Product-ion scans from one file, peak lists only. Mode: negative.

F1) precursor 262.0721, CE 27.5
146.0603 1000,
218.0818 512,
262.0721 386,
115.0027 228,
147.0443 204,
71.0126 122,
200.0712 113,
156.0811 67,
131.0496 61,
174.0917 49,
147.0625 41,
219.0849 39,
59.0125 32,
188.1002 20,
70.8886 18,
126.0994 17

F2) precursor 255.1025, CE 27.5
133.0285 1000,
255.1025 959,
121.0284 169,
239.0711 94,
106.0413 87,
123.0442 64,
134.0367 48,
108.0203 42,
240.0792 35,
95.0491 15,
225.0555 15,
138.0314 13,
147.0443 11

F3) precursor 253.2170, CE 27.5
69.2645 1000,
253.2167 316,
98.2056 204,
170.3281 95,
117.6367 87,
63.5139 86,
74.2044 85,
133.1635 85

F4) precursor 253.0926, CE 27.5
59.0125 1000,
71.0127 411,
101.0233 294,
89.0232 223,
71.0573 163,
253.0918 159,
113.0225 101,
85.0279 88,
72.8936 87,
70.8854 83,
193.0688 80,
54.9900 79

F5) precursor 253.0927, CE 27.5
59.0125 1000,
71.0124 305,
101.0234 233,
89.0232 210,
253.0937 160,
134.0362 152,
191.0695 149,
73.0281 144,
149.0596 90,
58.0045 88,
113.0229 88,
118.9674 75,
174.0934 71

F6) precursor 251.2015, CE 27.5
251.2014 1000,
59.0124 21,
233.1914 11,
85.0277 7,
71.0132 6,
152.9754 6,
206.0580 6

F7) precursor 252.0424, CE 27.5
252.0426 1000,
223.0396 399,
195.0445 241,
132.0207 175,
224.0461 94,
91.0177 86,
208.0525 61,
135.0078 48,
153.0185 43,
59.0125 42,
167.0492 24,
196.0480 18,
180.0574 15,
71.0126 14,
89.0231 13,
101.0230 13,
108.0205 9,
161.0445 8,
70.8917 7,
104.0258 6,
133.0241 6,
113.0236 5

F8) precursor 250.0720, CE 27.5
132.0292 1000,
88.0392 842,
115.0026 148,
250.0718 140,
71.0125 77,
114.0186 52,
135.0441 46,
133.0326 26,
91.0540 21,
206.0822 20,
59.0125 15,
89.0425 15

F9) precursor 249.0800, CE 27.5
249.0800 1000,
96.9589 747,
95.9511 468,
79.9561 422,
139.0755 40,
163.0061 30,
205.1227 29,
187.1122 25,
80.9638 18,
124.0520 18,
164.0140 14,
109.0281 11,
185.0965 11,
122.0362 9,
177.0220 9

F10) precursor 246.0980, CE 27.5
74.0235 1000,
130.0863 740,
88.0391 728,
246.0980 725,
131.0703 662,
202.1078 662,
115.0026 440,
71.0125 249,
132.0291 56,
228.0876 55,
75.0074 44,
203.1113 40,
96.9921 32,
132.0737 19,
184.0975 19,
59.0126 16,
89.0425 15,
71.0491 13,
116.0058 13,
66.0334 12,
110.0236 12,
151.9288 12

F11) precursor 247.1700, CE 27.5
247.1700 1000,
220.1710 17,
184.0006 14,
231.1378 6

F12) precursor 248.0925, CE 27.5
82.0286 1000,
100.0393 513,
248.0926 284,
202.0867 170,
71.0125 155,
75.0075 94,
59.0125 93,
98.0236 86,
85.0282 76,
113.0233 69,
72.0442 55,
99.0074 46,
87.0076 34,
89.0231 32,
72.9919 31,
68.9967 28,
144.0446 26,
190.0500 26,
95.0129 25,
83.0320 24,
91.0542 24,
69.0334 22

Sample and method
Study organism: Sesbania cannabina
Instrument: Q Exactive
Dataset: Reference metabolome of Sesbania cannabina, several tissues, redundant spectra removed
